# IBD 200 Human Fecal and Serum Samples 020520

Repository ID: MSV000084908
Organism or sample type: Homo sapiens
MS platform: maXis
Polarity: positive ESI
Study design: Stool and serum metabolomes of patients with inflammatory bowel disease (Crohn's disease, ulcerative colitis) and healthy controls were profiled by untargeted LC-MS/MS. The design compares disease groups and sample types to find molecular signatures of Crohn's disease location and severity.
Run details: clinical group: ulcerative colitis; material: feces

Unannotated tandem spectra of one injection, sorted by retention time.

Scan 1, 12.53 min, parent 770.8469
226.9518;100
362.9290;38
430.9082;29
294.9391;20
123.0414;16
158.9632;15
267.1224;9
227.9544;8
90.9798;8
237.1125;7
153.0543;6
293.1684;6
327.1435;6
239.1333;6
251.0194;5
513.2343;5
228.9561;5
200.9531;5
295.1426;5
437.2137;5
768.7008;5
404.9195;5
429.0738;5
640.8328;5
368.8839;5
265.1047;5
309.1681;5
347.1598;5
385.0592;5
579.3009;5
713.6395;5
180.0710;4
311.1440;4
309.1281;4
768.6321;4
767.4274;4

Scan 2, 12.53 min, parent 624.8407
622.0294;100
623.0303;20
226.9514;18
216.9210;13
540.0084;7
393.9736;6
477.9849;5
200.9525;5
558.0337;4
158.9653;4
559.0234;3
352.8974;3
475.9987;3
197.0805;3
455.9862;3
123.0433;3
331.9597;3
309.1656;2
90.9756;2
181.0872;2
177.0891;2
265.1047;2
541.0129;2
132.9855;2
251.1267;2
292.9240;2

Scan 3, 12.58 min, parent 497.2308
158.9629;100
90.9767;65
226.9503;64
123.0406;27
177.0903;17
251.1246;12
165.0514;10
137.0567;10
295.1543;9
495.2520;9
209.0775;8
253.1398;7
267.1180;7
181.0845;7
121.0609;6
295.1150;6
307.1520;6
235.1303;6
239.0940;6
227.9552;5
225.1031;5
305.1081;5
367.1830;5
163.0719;5
319.7996;5
125.0230;5
179.1032;5
253.1032;5
318.7865;5
335.1773;5
279.1161;5
323.1423;5
367.1601;5

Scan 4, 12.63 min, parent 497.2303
90.9760;100
158.9643;84
226.9515;71
237.1115;17
137.0554;15
83.0595;12
123.0433;12
251.0931;11
235.1316;11
251.1261;10
193.0826;10
163.0743;9
197.0778;9
249.1074;9
179.0710;8
195.0975;8
223.0924;8
209.0809;7
253.1073;7
197.1138;7
121.0625;7
295.1297;7
311.1481;6
151.0774;6
162.9977;6
495.2236;6
80.9472;6
195.9956;6
184.8921;6
237.0710;6

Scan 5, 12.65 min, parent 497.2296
158.9646;100
226.9518;66
90.9772;60
83.0609;14
123.0430;13
221.1120;11
309.1684;10
237.1127;10
207.1007;9
295.1548;8
181.0803;8
311.1469;8
318.7919;7
251.1244;7
209.0790;7
235.1309;7
495.2540;7
309.1367;7
255.1247;6
268.1243;6
121.0620;6
179.1016;6
267.1181;5
385.1927;5
184.8886;5
279.1225;5
317.2029;5
495.2246;5
197.0714;5
210.0820;5
307.1484;5
137.0597;4
265.1045;4
193.0834;4
283.1149;4
251.0880;4

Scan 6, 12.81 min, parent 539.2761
200.9524;100
537.2571;19
226.9491;14
237.1084;14
123.0426;13
293.1406;11
311.2919;10
195.0985;10
83.0592;9
158.9627;8
539.2693;8
181.0835;8
256.2619;7
265.1078;7
274.2716;7
194.0881;7
115.0731;6
277.1074;5
195.0607;5
313.1593;5
536.3092;5
179.1059;5
191.0282;5
64.9779;5
175.0310;5
281.0979;5
479.2216;5
259.1272;5
296.1522;5
284.2920;5
469.1993;4

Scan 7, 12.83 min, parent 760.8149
226.9495;100
216.9215;38
352.8974;26
158.9634;23
362.9258;21
430.9102;19
420.8862;15
200.9523;12
123.0407;10
90.9763;10
284.9134;9
336.9249;8
181.0866;8
354.8884;8
227.9523;7
341.1644;7
488.8775;7
218.9179;6
422.8741;6
351.1804;6
265.1451;6
335.1805;6
556.8517;5
269.1319;5
439.2348;5
195.1007;5
327.1336;5
179.1114;5
758.6745;5
237.1034;5
363.1876;5
209.0815;5
353.9096;5
249.1114;4

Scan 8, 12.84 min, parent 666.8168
226.9508;100
362.9256;25
200.9560;17
158.9674;12
123.0405;10
336.9229;9
239.0902;9
253.1013;8
498.9103;8
221.1136;8
430.9172;8
396.8819;8
663.3289;8
205.0842;7
394.8915;7
353.8997;7
663.4716;7
227.9582;7
309.1311;7
343.2227;6
383.1634;6
90.9772;6
103.0105;6
83.0609;6
531.2300;6
256.9561;6
396.1118;6
195.0982;6
124.0492;5
237.1024;5
293.1353;5
664.4890;5
311.1467;5
409.2160;5

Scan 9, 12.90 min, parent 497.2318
158.9638;100
90.9766;86
226.9520;60
237.1099;15
495.2577;15
253.1053;12
123.0413;12
193.0845;10
179.1053;10
209.0799;10
235.1305;10
309.1695;9
181.0861;9
197.0813;9
318.7883;9
163.0740;8
137.0553;8
279.1155;8
83.0611;8
159.9685;7
179.0652;7
251.1269;6
336.8065;6
333.1613;6
151.0729;5
293.1370;5
123.0747;5
175.0330;5
238.1135;5
351.1794;5
295.1520;5

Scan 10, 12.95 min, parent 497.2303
158.9631;100
90.9770;80
226.9521;62
209.0761;15
181.0851;11
237.1085;9
123.0431;8
175.0374;7
495.2557;7
197.0793;6
235.0902;6
251.0949;6
179.0644;6
193.0816;5
221.0844;5
138.0648;5
307.1573;5
160.9647;5
83.0590;4
426.7937;4
277.1423;4
211.0875;4
227.9530;4

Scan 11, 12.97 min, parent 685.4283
685.4357;100
226.9503;16
158.9647;9
216.9213;8
683.6245;7
123.0418;6
218.9200;5
253.1019;5
200.9534;5
253.1389;4
179.0664;4
425.2104;3
132.9832;3
107.9660;3
311.1493;3
295.1621;3
205.0432;3
298.9707;3
310.1403;3
177.0865;3
235.1301;3
362.9258;3
321.1296;2
410.8641;2
237.1080;2
153.0508;2
383.1826;2
227.9567;2
208.8948;2
336.9261;2
211.0961;2
342.8715;2
261.1372;2
420.8923;2
82.9443;2
437.1934;2

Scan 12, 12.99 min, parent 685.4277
685.4361;100
226.9519;9
216.9207;8
218.9184;4
683.6313;4
158.9638;3
123.0423;2
137.0574;2
90.9775;2
683.3504;2
200.9536;2
297.1382;2
211.0919;2
195.1001;2
243.9375;2
345.1436;1
410.8513;1
323.1494;1
131.0061;1
683.5641;1
179.0752;1
266.1079;1
209.0764;1
237.1104;1
476.3646;1
193.0807;1
682.5596;1
625.5588;1
283.1424;1
197.0789;1
299.1076;1
311.1405;1
